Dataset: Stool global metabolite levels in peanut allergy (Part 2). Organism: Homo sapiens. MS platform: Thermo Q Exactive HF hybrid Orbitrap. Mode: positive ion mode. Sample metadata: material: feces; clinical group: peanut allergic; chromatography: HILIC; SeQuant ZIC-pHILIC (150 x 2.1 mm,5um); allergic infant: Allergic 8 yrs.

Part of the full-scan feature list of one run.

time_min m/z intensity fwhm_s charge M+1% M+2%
3.53 413.2074 5.3e5 10 1 23 -
3.53 291.1698 4.4e5 11 - - -
3.53 362.2529 3.5e5 15 - - -
3.53 371.2575 3.5e5 11 - - -
3.53 898.5690 3.5e5 8 - - -
3.53 818.6134 3.0e5 10 - - -
3.53 346.2580 3.0e5 25 - - -
3.53 324.1912 3.0e5 11 - - -
3.53 209.1288 2.5e5 8 - - -
3.53 309.2061 2.3e5 15 - - -
3.53 304.1555 2.3e5 6 - - -
3.53 388.2675 2.2e5 23 - - -
3.53 166.0865 2.1e5 27 - - -
3.53 683.4247 2.0e5 8 - - -
3.53 239.1641 1.9e5 15 - - -
3.53 293.2101 1.9e5 11 - - -
3.53 605.2946 1.8e5 15 - - -
3.53 241.1548 1.7e5 11 - - -
3.53 442.3148 1.7e5 10 - - -
3.53 237.1487 1.5e5 42 - - -
3.53 353.2311 1.5e5 40 - - -
3.53 305.2312 1.5e5 13 - - -
3.53 339.1919 1.4e5 19 - - -
3.53 500.3603 1.4e5 11 - - -
3.53 371.2427 1.4e5 8 - - -
3.53 641.3196 1.3e5 10 - - -
3.53 273.1698 1.3e5 8 - - -
3.53 349.2584 1.3e5 13 - - -
3.53 285.1801 1.2e5 10 - - -
3.53 275.1850 1.2e5 17 - - -
3.53 601.2649 1.1e5 8 - - -
3.56 468.3055 6.6e5 11 1 35 -
3.56 374.2755 5.0e5 15 1 18 -
3.56 607.3125 4.7e5 15 1 44 -
3.56 468.2484 4.2e5 13 1 28 -
3.56 239.1492 4.1e5 13 - - -
3.56 818.5852 3.9e5 8 - - -
3.56 609.3299 3.7e5 8 1 49 -
3.56 365.2066 3.3e5 8 - - -
3.56 469.3091 2.4e5 9 - - -
